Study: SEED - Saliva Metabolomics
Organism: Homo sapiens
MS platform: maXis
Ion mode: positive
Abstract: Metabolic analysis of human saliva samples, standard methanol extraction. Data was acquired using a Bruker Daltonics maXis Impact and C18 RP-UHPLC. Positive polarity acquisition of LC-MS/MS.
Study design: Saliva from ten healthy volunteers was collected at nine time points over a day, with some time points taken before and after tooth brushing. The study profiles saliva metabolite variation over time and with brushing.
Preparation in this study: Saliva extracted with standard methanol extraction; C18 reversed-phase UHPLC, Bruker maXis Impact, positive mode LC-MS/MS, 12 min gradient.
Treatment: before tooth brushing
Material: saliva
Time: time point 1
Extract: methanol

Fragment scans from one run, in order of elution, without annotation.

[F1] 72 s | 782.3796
{"peak_list": {"147.0778": 3, "168.0736": 2, "244.1296": 20, "245.1319": 4, "297.1182": 8, "314.1468": 9, "331.1736": 3, "341.1825": 100, "342.1855": 20, "343.1871": 3, "408.1529": 2, "424.1947": 7, "425.1786": 7, "440.2236": 2, "442.2043": 8, "451.2289": 3, "469.2408": 4, "539.2587": 3, "764.3651": 4, "765.3648": 4, "782.3782": 28}}

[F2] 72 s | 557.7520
{"peak_list": {"126.0536": 17, "127.0866": 56, "155.0827": 26, "191.1190": 13, "213.1242": 21, "244.1279": 13, "266.1113": 14, "301.1249": 13, "315.1240": 25, "324.1402": 20, "358.1461": 15, "372.1465": 21, "380.6588": 62, "381.1530": 26, "427.6805": 18, "436.1923": 100, "436.6924": 65, "437.1887": 17, "440.2267": 21, "445.1976": 12, "448.2083": 14, "462.2103": 36, "463.1972": 16, "493.7260": 19, "496.7332": 25, "497.2294": 23, "535.2387": 16, "535.7445": 12, "538.2537": 40, "538.7475": 21, "549.2407": 38, "549.7387": 15, "550.2429": 15, "552.2432": 30, "552.7503": 18, "557.7516": 92}}

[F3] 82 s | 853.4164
{"peak_list": {"186.0875": 2, "200.1031": 4, "244.1298": 15, "314.1453": 5, "341.1823": 100, "342.1853": 20, "343.1873": 3, "385.1826": 3, "402.2106": 3, "451.2281": 2, "469.2415": 4, "513.2423": 9, "514.2443": 2, "610.2933": 4, "853.4150": 29}}

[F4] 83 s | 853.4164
{"peak_list": {"200.1042": 4, "244.1301": 15, "257.1240": 2, "297.1195": 2, "314.1467": 4, "341.1822": 100, "342.1849": 17, "385.1843": 4, "402.2108": 3, "451.2310": 2, "469.2381": 4, "513.2404": 8, "610.2940": 4, "853.4156": 25}}

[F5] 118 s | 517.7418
{"peak_list": {"70.0645": 5, "127.0873": 14, "138.0524": 4, "152.0564": 4, "155.0812": 19, "167.1203": 4, "244.1036": 4, "266.1108": 11, "270.1460": 11, "367.1975": 9, "372.1584": 16, "372.6627": 18, "389.1783": 5, "405.1801": 5, "422.2137": 4, "423.2211": 4, "442.6982": 4, "445.1997": 4, "451.1552": 4, "453.7147": 6, "471.2351": 6, "479.2307": 4, "496.7269": 6, "497.2256": 5, "500.2209": 5, "500.7129": 4, "501.2173": 7, "506.2238": 6, "506.7263": 4, "509.2296": 25, "509.7319": 16, "510.2274": 5, "514.7329": 16, "515.2284": 10, "515.7345": 7, "517.7410": 100}}

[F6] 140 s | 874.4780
{"peak_list": {"126.0550": 1, "127.0868": 2, "155.0816": 9, "156.0848": 1, "195.1132": 1, "224.1400": 1, "234.1242": 1, "244.1295": 2, "252.1349": 8, "253.1377": 1, "283.1769": 2, "321.1921": 1, "349.1877": 7, "350.1896": 1, "372.2243": 2, "380.2299": 10, "381.2326": 2, "446.2393": 1, "477.2824": 15, "478.2851": 4, "479.2888": 1, "503.2623": 2, "526.2989": 2, "574.3354": 1, "623.3514": 8, "624.3539": 3, "631.3559": 12, "632.3588": 4, "633.3614": 1, "720.4037": 13, "721.4066": 6, "722.4088": 1, "817.4574": 1, "856.4673": 1, "857.4584": 1, "874.4774": 100}}

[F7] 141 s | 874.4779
{"peak_list": {"126.0546": 1, "127.0867": 2, "155.0816": 11, "156.0851": 1, "195.1131": 1, "224.1393": 1, "234.1238": 1, "244.1293": 2, "252.1343": 9, "253.1369": 1, "283.1777": 3, "321.1924": 1, "349.1875": 7, "350.1895": 2, "372.2239": 2, "380.2300": 11, "381.2320": 3, "446.2402": 1, "477.2821": 16, "478.2849": 4, "479.2882": 1, "503.2617": 2, "526.2983": 2, "574.3354": 1, "623.3513": 9, "624.3555": 3, "631.3558": 12, "632.3584": 5, "633.3595": 1, "720.4042": 15, "721.4059": 6, "722.4099": 1, "817.4572": 1, "856.4663": 1, "857.4611": 1, "874.4775": 100}}

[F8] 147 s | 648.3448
{"peak_list": {"70.0656": 6, "112.0871": 4, "126.0553": 3, "129.1024": 14, "157.1084": 4, "186.1235": 4, "195.1124": 5, "225.0986": 14, "245.1132": 100, "246.1161": 12, "274.1584": 22, "283.1761": 11, "288.1563": 32, "322.6849": 13, "323.1864": 5, "336.6824": 45, "337.1841": 19, "337.6861": 4, "339.1772": 4, "366.2141": 4, "373.2077": 3, "380.2292": 20, "381.1990": 32, "382.2009": 7, "385.2086": 14, "385.7093": 7, "477.2815": 10, "478.2548": 6, "526.2925": 16, "526.7928": 9, "527.2906": 5, "574.3331": 4, "574.8184": 3, "575.3174": 4, "624.3331": 6, "648.3445": 67}}

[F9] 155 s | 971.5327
{"peak_list": {"127.0866": 1, "155.0818": 5, "195.1134": 1, "204.0874": 1, "224.1406": 1, "244.1295": 1, "252.1352": 6, "253.1381": 1, "283.1787": 1, "349.1882": 6, "350.1914": 1, "372.2263": 1, "380.2298": 5, "381.2339": 1, "418.2451": 1, "446.2411": 3, "477.2836": 4, "478.2874": 1, "526.2973": 1, "574.3358": 8, "575.3380": 2, "600.3148": 1, "623.3520": 5, "624.3528": 2, "720.4050": 5, "721.4052": 2, "728.4100": 6, "729.4125": 2, "730.4177": 1, "817.4581": 12, "818.4567": 7, "819.4603": 2, "914.5101": 1, "953.5195": 1, "954.5133": 1, "971.5317": 100}}

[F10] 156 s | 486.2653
{"peak_list": {"70.0652": 28, "98.0597": 18, "126.0543": 31, "127.0858": 98, "128.0887": 8, "129.1014": 31, "147.0756": 12, "155.0804": 100, "156.0834": 9, "167.1168": 13, "186.1226": 26, "187.1258": 3, "195.1115": 22, "196.1126": 3, "224.1372": 4, "227.1009": 5, "244.1277": 49, "245.1280": 6, "252.1326": 19, "253.1350": 3, "269.1589": 3, "283.1747": 52, "284.1776": 8, "293.1608": 3, "312.1768": 10, "312.6743": 4, "349.1848": 6, "360.7023": 7, "361.2013": 4, "372.2214": 4, "380.2266": 60, "381.2294": 15, "409.2286": 6, "409.7269": 5, "477.2782": 16, "478.2811": 4}}

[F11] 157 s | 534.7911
{"peak_list": {"70.0651": 14, "98.0597": 11, "126.0542": 25, "127.0858": 71, "128.0889": 5, "129.1014": 13, "147.0755": 6, "155.0805": 100, "156.0834": 9, "167.1169": 12, "186.1224": 10, "195.1117": 23, "196.1140": 3, "224.1380": 4, "244.1278": 34, "245.1308": 4, "252.1324": 23, "253.1355": 4, "283.1747": 29, "284.1777": 5, "312.1770": 9, "312.6786": 3, "349.1845": 11, "360.7031": 11, "361.2054": 5, "372.2216": 3, "380.2270": 46, "381.2296": 10, "409.2287": 10, "409.7303": 5, "457.7545": 12, "458.2561": 7, "477.2787": 18, "478.2816": 5, "526.2943": 14, "527.2978": 4}}

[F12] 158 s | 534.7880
{"peak_list": {"70.0646": 17, "98.0590": 12, "126.0534": 26, "127.0850": 72, "128.0877": 6, "129.1006": 14, "147.0746": 7, "155.0795": 100, "156.0826": 8, "167.1158": 12, "186.1214": 11, "195.1104": 24, "196.1126": 3, "224.1366": 4, "244.1260": 37, "245.1289": 5, "252.1312": 23, "253.1343": 3, "283.1730": 31, "284.1764": 5, "312.1752": 9, "312.6774": 3, "349.1825": 11, "360.7006": 10, "361.2035": 5, "372.2196": 3, "380.2243": 48, "381.2272": 11, "409.2263": 10, "409.7280": 4, "457.7517": 11, "458.2533": 6, "477.2759": 17, "478.2786": 5, "526.2912": 15, "527.2936": 4}}

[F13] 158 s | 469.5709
{"peak_list": {"70.0646": 37, "84.0799": 8, "98.0591": 7, "110.0700": 41, "112.0855": 25, "126.0535": 17, "127.0852": 8, "129.1006": 79, "155.0796": 14, "167.1158": 27, "186.1213": 43, "195.1101": 11, "245.1102": 78, "246.1138": 10, "247.1181": 20, "252.1338": 7, "254.1581": 9, "281.1442": 18, "282.1528": 23, "283.1726": 54, "284.1753": 10, "295.1421": 83, "308.1316": 27, "318.1159": 8, "323.2152": 12, "329.6703": 100, "330.1717": 41, "330.6732": 7, "336.1264": 31, "343.6665": 16, "373.2011": 7, "378.1963": 12, "380.2239": 28, "381.2274": 7, "392.1937": 7, "450.2028": 15}}

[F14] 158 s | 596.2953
{"peak_list": {"70.0648": 37, "98.0592": 16, "105.0648": 38, "126.0538": 46, "127.0850": 24, "129.1008": 52, "147.0748": 12, "155.0795": 29, "157.0952": 25, "167.1156": 20, "181.0586": 19, "185.0903": 11, "186.1215": 27, "188.1007": 12, "195.1104": 39, "199.0687": 16, "216.0952": 100, "226.1163": 19, "244.1260": 45, "245.1108": 65, "252.1303": 12, "256.0906": 11, "273.1157": 50, "283.1732": 69, "312.6672": 19, "329.1414": 13, "356.1525": 14, "361.1930": 28, "374.1614": 29, "380.2243": 85, "381.2269": 18, "409.7192": 46, "410.2192": 18, "477.2755": 30, "527.2752": 29, "574.3258": 23}}

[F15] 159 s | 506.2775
{"peak_list": {"70.0648": 45, "98.0589": 51, "110.0700": 11, "126.0535": 100, "127.0851": 17, "129.1005": 37, "147.0744": 25, "155.0796": 19, "167.1160": 43, "186.1212": 25, "195.0876": 10, "195.1099": 71, "196.1136": 10, "213.1208": 55, "227.1017": 12, "244.1257": 87, "245.1269": 11, "283.1725": 55, "284.1754": 11, "310.1717": 48, "311.1727": 11, "312.1752": 32, "312.6765": 13, "360.7009": 33, "361.2029": 11, "380.2247": 84, "381.2289": 20, "407.2241": 24, "409.2257": 27, "409.7266": 13, "457.7524": 17, "458.2541": 11, "477.2747": 27, "478.2784": 8, "504.2746": 14, "506.2758": 8}}

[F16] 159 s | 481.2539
{"peak_list": {"70.0650": 34, "98.0591": 5, "126.0536": 10, "127.0855": 100, "128.0884": 8, "129.1011": 38, "147.0750": 17, "155.0801": 84, "156.0830": 8, "157.0955": 19, "167.0803": 15, "167.1161": 7, "169.0952": 5, "185.0905": 16, "186.1221": 30, "195.0751": 4, "195.1109": 10, "213.1218": 10, "227.1008": 5, "244.1268": 64, "245.1296": 9, "252.1320": 20, "264.1318": 7, "266.1110": 7, "282.1419": 5, "283.1739": 63, "284.1770": 11, "294.1431": 4, "311.1690": 5, "312.1757": 8, "321.1516": 4, "339.1628": 8, "372.2212": 6, "380.2255": 81, "381.2285": 18, "467.2560": 6}}

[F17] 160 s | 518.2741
{"peak_list": {"70.0650": 56, "84.0437": 11, "84.0802": 15, "98.0593": 18, "110.0698": 11, "115.0851": 11, "126.0536": 36, "127.0854": 41, "129.1010": 94, "130.0491": 17, "136.0744": 36, "147.0754": 29, "155.0802": 43, "167.1163": 16, "182.0804": 12, "186.1225": 47, "195.1110": 28, "198.1222": 11, "226.1171": 61, "227.1019": 11, "243.1422": 10, "244.1272": 100, "245.1251": 15, "252.1322": 15, "266.1111": 16, "283.1382": 37, "283.1739": 75, "284.1760": 14, "312.1753": 11, "340.1605": 15, "342.1853": 10, "360.1732": 11, "366.2091": 11, "380.2266": 71, "381.2279": 17, "477.2761": 13}}

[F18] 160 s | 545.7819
{"peak_list": {"70.0651": 49, "84.0435": 10, "98.0593": 22, "110.0701": 8, "115.0853": 9, "126.0540": 36, "127.0853": 100, "128.0889": 8, "129.1009": 19, "130.0483": 6, "147.0747": 23, "155.0803": 90, "156.0830": 11, "167.1166": 19, "186.1229": 8, "195.1115": 26, "198.1220": 7, "226.1162": 20, "227.1006": 10, "235.1163": 6, "244.1269": 70, "245.1278": 9, "252.1317": 19, "266.1095": 12, "283.1390": 10, "283.1731": 16, "323.1691": 6, "341.1779": 38, "342.1807": 6, "349.1863": 7, "380.1897": 8, "380.2257": 19, "397.2145": 6, "477.2780": 7, "526.2927": 8}}

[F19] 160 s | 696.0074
{"peak_list": {"70.0650": 26, "126.0538": 33, "127.0854": 91, "129.1011": 21, "147.0752": 17, "155.0800": 100, "167.1163": 16, "186.1225": 12, "195.1113": 29, "213.1218": 29, "226.1169": 13, "244.1271": 85, "245.1274": 13, "252.1317": 26, "283.1739": 38, "310.1731": 44, "327.1270": 16, "360.7016": 14, "380.1898": 14, "380.2257": 74, "381.2289": 17, "384.1481": 51, "409.2274": 20, "457.7525": 18, "458.2548": 13, "477.2769": 34, "506.2777": 18, "506.7810": 14, "508.2339": 28, "526.2935": 20, "574.3290": 14, "585.2695": 20, "585.7694": 13, "623.3444": 63, "624.3475": 20, "633.7962": 17}}

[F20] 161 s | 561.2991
{"peak_list": {"70.0653": 13, "98.0595": 6, "116.0697": 4, "126.0541": 18, "127.0857": 42, "128.0888": 3, "129.1014": 8, "155.0804": 100, "156.0838": 8, "167.1165": 11, "186.1222": 5, "195.1116": 27, "213.1219": 53, "214.1252": 6, "219.1114": 7, "224.1372": 7, "235.1169": 3, "244.1279": 9, "245.1117": 15, "247.1060": 5, "252.1326": 46, "253.1357": 7, "266.1118": 11, "283.1746": 9, "310.1742": 67, "311.1769": 12, "321.1896": 4, "349.1846": 38, "350.1876": 7, "380.2263": 5, "407.2258": 78, "408.2292": 20, "409.2315": 4, "446.2364": 5, "527.2787": 5, "561.2979": 11}}

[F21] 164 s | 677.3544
{"peak_list": {"70.0650": 19, "98.0599": 10, "126.0542": 26, "127.0862": 75, "128.0891": 6, "129.1015": 24, "147.0758": 13, "155.0805": 100, "156.0833": 8, "157.0958": 14, "167.1172": 12, "185.0905": 5, "186.1219": 10, "195.1117": 22, "204.0857": 5, "224.1385": 5, "226.1173": 21, "227.1021": 6, "244.1281": 54, "245.1136": 12, "252.1326": 30, "283.1389": 11, "283.1757": 21, "323.1705": 5, "349.1853": 11, "372.2213": 5, "380.2260": 29, "381.2306": 6, "384.1489": 6, "477.2766": 12, "526.2921": 6, "623.3427": 5, "625.6624": 9, "625.9933": 7, "626.3315": 6, "662.3537": 5}}

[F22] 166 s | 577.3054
{"peak_list": {"70.0651": 12, "98.0595": 6, "126.0544": 14, "127.0861": 68, "128.0889": 6, "155.0807": 100, "156.0837": 8, "167.1170": 8, "195.1119": 13, "213.1226": 10, "224.1387": 4, "226.1176": 6, "252.1329": 24, "253.1357": 3, "323.1700": 2, "349.1852": 11, "350.1872": 2, "354.6913": 12, "355.1932": 5, "403.2174": 27, "403.7190": 12, "404.2202": 3, "451.7433": 15, "452.2443": 8, "452.7456": 2, "454.2389": 5, "479.2342": 4, "483.2646": 5, "496.2601": 4, "500.2690": 30, "500.7707": 17, "501.2723": 5, "549.2947": 2, "551.2905": 7, "552.2941": 2, "577.3018": 6}}

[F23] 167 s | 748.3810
{"peak_list": {"70.0651": 22, "101.0703": 22, "126.0543": 30, "127.0860": 67, "129.1021": 16, "147.0760": 15, "155.0808": 96, "172.0709": 20, "189.0971": 12, "195.1121": 23, "198.1225": 12, "226.1172": 35, "244.1278": 100, "245.1296": 12, "252.1328": 30, "283.1031": 12, "283.1387": 32, "283.1749": 22, "300.1283": 28, "341.1799": 30, "349.1845": 17, "380.2265": 32, "457.7556": 15, "477.2779": 23, "526.2940": 15, "574.3304": 19, "582.2594": 14, "598.8208": 49, "599.3212": 34, "599.8242": 15, "623.3475": 35, "624.3484": 13, "696.6965": 12, "720.3998": 35, "721.4016": 15, "748.3812": 36}}

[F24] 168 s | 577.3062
{"peak_list": {"70.0653": 14, "98.0598": 7, "126.0546": 15, "127.0861": 69, "128.0894": 5, "129.1012": 4, "155.0807": 100, "156.0842": 9, "167.1169": 8, "195.1120": 13, "213.1224": 10, "224.1386": 4, "226.1174": 6, "244.1287": 6, "252.1331": 25, "253.1364": 3, "283.1390": 3, "283.1755": 3, "349.1857": 11, "354.6919": 12, "355.1928": 4, "380.2274": 4, "403.2173": 26, "403.7194": 11, "451.7439": 15, "452.2445": 8, "454.2394": 5, "479.2347": 4, "483.2644": 5, "496.2585": 4, "500.2692": 27, "500.7706": 16, "501.2725": 5, "551.2914": 7, "552.2937": 2, "577.3015": 5}}

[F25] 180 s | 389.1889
{"peak_list": {"70.0669": 6, "116.0729": 81, "117.0756": 5, "120.0831": 31, "130.0674": 76, "131.0709": 11, "132.0831": 22, "136.0785": 5, "142.0673": 6, "144.0833": 5, "145.0801": 5, "156.0833": 44, "157.0835": 5, "159.0944": 100, "160.0978": 9, "167.0843": 6, "170.0636": 30, "171.0657": 4, "174.0946": 15, "183.0944": 13, "184.0785": 8, "185.0950": 5, "186.0954": 13, "187.0887": 10, "201.1059": 12, "203.1063": 28, "204.1072": 8, "211.0908": 4, "213.0906": 8, "228.1175": 9, "229.1013": 8, "231.1178": 10, "246.1294": 3, "249.1275": 17, "257.0956": 18, "274.1241": 5}}

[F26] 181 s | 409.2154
{"peak_list": {"85.0416": 6, "86.0982": 5, "87.0577": 2, "98.0262": 3, "107.0511": 3, "119.0514": 4, "121.0674": 5, "129.1056": 3, "130.0885": 3, "132.1048": 5, "136.0782": 100, "137.0826": 12, "146.0628": 31, "147.0649": 4, "160.0788": 3, "164.1098": 4, "174.0581": 3, "188.0744": 14, "189.0755": 2, "191.0854": 15, "192.0882": 2, "198.0603": 3, "205.1003": 9, "216.0694": 10, "232.1127": 2, "233.0962": 19, "234.0989": 2, "250.1231": 37, "251.1265": 6, "278.1434": 2, "287.1450": 5, "295.1682": 3, "323.2023": 3, "375.1591": 2}}

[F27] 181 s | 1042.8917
{"peak_list": {"70.0665": 4, "115.0885": 3, "127.0891": 21, "155.0846": 30, "156.0871": 3, "195.1171": 3, "213.1275": 5, "226.1231": 12, "252.1389": 9, "266.1548": 4, "283.1449": 3, "297.1611": 5, "323.1783": 3, "337.1551": 3, "349.1951": 3, "354.1829": 8, "380.2001": 3, "380.2350": 3, "420.2323": 3, "451.2741": 17, "452.2763": 4, "477.2534": 4, "548.8091": 3, "631.3010": 3, "648.3199": 5, "689.8780": 4, "690.3784": 4, "915.0075": 10, "915.5123": 11, "916.0093": 6, "991.2001": 4, "991.5307": 7, "991.8677": 4, "992.2048": 3, "1001.4950": 4, "1042.8911": 100}}

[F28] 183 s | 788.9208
{"peak_list": {"70.0666": 23, "115.0884": 20, "126.0569": 13, "127.0882": 45, "129.1041": 11, "141.1042": 10, "155.0835": 73, "169.0999": 12, "186.1257": 13, "195.1156": 15, "198.1262": 18, "213.1266": 13, "226.1217": 100, "227.1254": 12, "243.1485": 11, "252.1380": 29, "266.1531": 10, "283.1448": 13, "297.1601": 41, "323.1768": 11, "337.1559": 18, "349.1915": 21, "354.1827": 25, "354.2179": 16, "423.2048": 10, "451.2720": 42, "452.2730": 12, "464.2622": 11, "500.2787": 10, "520.2598": 10, "610.3397": 27, "610.6714": 29, "611.0091": 15, "674.3342": 19, "708.3871": 17, "709.3901": 19}}

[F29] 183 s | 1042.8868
{"peak_list": {"70.0666": 6, "126.0565": 4, "127.0887": 28, "155.0837": 38, "156.0864": 4, "195.1156": 4, "198.1267": 4, "213.1261": 10, "226.1219": 17, "244.1316": 3, "252.1374": 13, "266.1536": 5, "283.1437": 5, "297.1603": 4, "337.1559": 4, "349.1929": 5, "354.1833": 11, "380.2338": 3, "420.2273": 4, "451.2715": 20, "452.2737": 5, "477.2526": 4, "495.2587": 4, "548.8054": 4, "648.3135": 4, "689.8759": 6, "690.3727": 5, "915.0037": 13, "915.5070": 13, "916.0103": 5, "991.1932": 5, "991.5289": 7, "991.8575": 6, "992.1946": 4, "1001.4897": 4, "1042.8871": 100}}

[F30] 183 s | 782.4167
{"peak_list": {"70.0662": 22, "101.0726": 13, "115.0882": 21, "126.0566": 12, "127.0890": 30, "129.1043": 17, "155.0835": 52, "167.1206": 10, "169.0993": 15, "186.1263": 12, "195.1146": 16, "198.1259": 19, "213.1262": 15, "226.1216": 100, "227.1246": 13, "243.1484": 11, "244.1333": 14, "252.1383": 18, "266.1161": 10, "266.1529": 12, "283.1452": 17, "297.1583": 29, "323.1740": 13, "337.1535": 17, "354.1820": 24, "354.2180": 14, "380.1987": 12, "451.2722": 32, "452.2739": 11, "610.3376": 18, "610.6729": 18, "611.0071": 14, "648.3167": 15, "649.3269": 11, "708.3869": 15, "709.3892": 14}}

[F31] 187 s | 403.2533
{"peak_list": {"86.0965": 42, "87.0552": 2, "87.0993": 2, "128.1067": 5, "173.1278": 100, "174.1308": 9, "199.1801": 3, "201.1225": 17, "203.1378": 12}}

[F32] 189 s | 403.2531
{"peak_list": {"70.0647": 4, "84.0801": 7, "86.0964": 50, "110.0696": 9, "120.0830": 10, "128.1063": 8, "129.1022": 8, "130.0651": 4, "136.0728": 5, "138.0871": 4, "147.1123": 6, "156.0726": 3, "157.0753": 4, "173.1276": 100, "174.1279": 5, "181.0972": 5, "182.0630": 3, "201.1213": 23, "203.1366": 11, "233.1633": 4, "245.1138": 3, "248.1577": 5}}

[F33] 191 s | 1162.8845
{"peak_list": {"127.0868": 8, "155.0809": 20, "213.1226": 100, "214.1265": 11, "226.1183": 23, "243.1442": 5, "270.1437": 37, "283.1396": 13, "297.1555": 9, "323.1713": 5, "340.1963": 5, "354.1750": 22, "380.1904": 8, "451.2284": 32, "452.2311": 7, "478.2271": 7, "495.2536": 77, "496.2588": 19, "508.2515": 6, "637.2917": 7, "650.3215": 10, "676.3369": 9, "680.3305": 5, "688.3368": 5, "733.3577": 11, "734.3618": 5, "747.3731": 14, "748.3778": 7, "922.3956": 13, "923.3999": 5, "945.4740": 49, "946.4775": 26, "947.4786": 7, "1016.5130": 6, "1029.5060": 5, "1147.5027": 7}}

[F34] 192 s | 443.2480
{"peak_list": {"70.0653": 15, "120.0805": 4, "127.0860": 5, "142.0855": 8, "169.0966": 4, "183.1485": 3, "187.1069": 36, "188.1105": 3, "229.1536": 100, "230.1563": 12}}

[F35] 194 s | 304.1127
{"peak_list": {"84.0796": 4, "86.0973": 6, "110.0712": 4, "120.0822": 6, "129.1018": 6, "132.0827": 2, "143.1167": 10, "155.9772": 3, "156.0762": 3, "162.0375": 8, "167.0473": 2, "184.0732": 2, "195.9962": 4, "197.0069": 5, "199.0384": 2, "215.0161": 100, "215.1250": 3, "216.0204": 8, "217.0125": 34, "218.0130": 3, "230.0394": 26, "231.0342": 2, "232.0374": 9}}

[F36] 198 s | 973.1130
{"peak_list": {"86.0967": 25, "127.0860": 18, "129.1024": 15, "155.0817": 15, "226.1175": 45, "228.1350": 22, "238.0980": 47, "244.0915": 20, "256.1090": 16, "283.1383": 29, "312.1557": 15, "341.1819": 22, "359.1191": 16, "381.1738": 21, "420.2250": 36, "420.7280": 21, "426.1980": 27, "555.2368": 33, "556.3007": 43, "556.8009": 17, "612.8411": 26, "613.3448": 15, "670.2635": 25, "754.4132": 20, "754.9196": 25, "797.9324": 23, "798.4388": 15, "862.4568": 21, "862.9597": 16, "934.4500": 15, "934.7857": 14, "940.1221": 27, "940.4549": 34, "940.7891": 30, "941.1253": 15, "973.1099": 100}}

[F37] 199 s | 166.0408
{"peak_list": {"103.0534": 7, "115.0536": 28, "117.0572": 11, "125.0145": 4, "130.0645": 100, "131.0720": 81, "132.0794": 11, "139.0291": 2, "149.0154": 3, "150.0223": 5, "151.0179": 8, "152.0210": 3, "166.0412": 15}}

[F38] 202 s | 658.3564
{"peak_list": {"70.0656": 10, "126.0548": 5, "155.0812": 9, "169.0975": 5, "195.1127": 10, "213.1223": 6, "252.1341": 5, "263.1395": 5, "266.1495": 6, "279.1328": 100, "280.1352": 17, "282.1572": 5, "310.1741": 9, "324.2008": 12, "330.1832": 9, "338.1988": 38, "338.7008": 15, "349.1849": 6, "368.2030": 15, "372.7282": 9, "373.2323": 5, "378.7117": 5, "386.7249": 46, "387.2264": 18, "387.7282": 6, "407.2260": 8, "435.2514": 18, "435.7535": 7, "453.2912": 7, "481.2862": 8, "483.7761": 5, "504.2799": 8, "519.2931": 8, "544.2733": 14, "641.3265": 6, "658.3553": 12}}

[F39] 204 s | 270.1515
{"peak_list": {"103.0538": 3, "131.0486": 9, "132.0563": 12, "134.0602": 2, "148.0750": 6, "149.0830": 32, "150.0868": 3, "164.0286": 5, "179.0519": 4, "181.0551": 11, "196.0785": 100, "197.0812": 11, "198.0758": 4}}

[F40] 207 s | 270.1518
{"peak_list": {"91.0543": 43, "103.0542": 4, "107.0501": 3, "110.0710": 3, "121.0862": 3, "131.0002": 4, "131.0481": 10, "132.0563": 21, "134.0625": 3, "137.0574": 3, "139.0236": 3, "143.0333": 2, "148.0740": 4, "149.0130": 5, "149.0837": 33, "150.0867": 3, "151.0571": 2, "164.0270": 6, "164.9982": 2, "179.0517": 3, "181.0565": 13, "188.0158": 4, "196.0786": 100, "197.0818": 8, "198.0739": 5}}
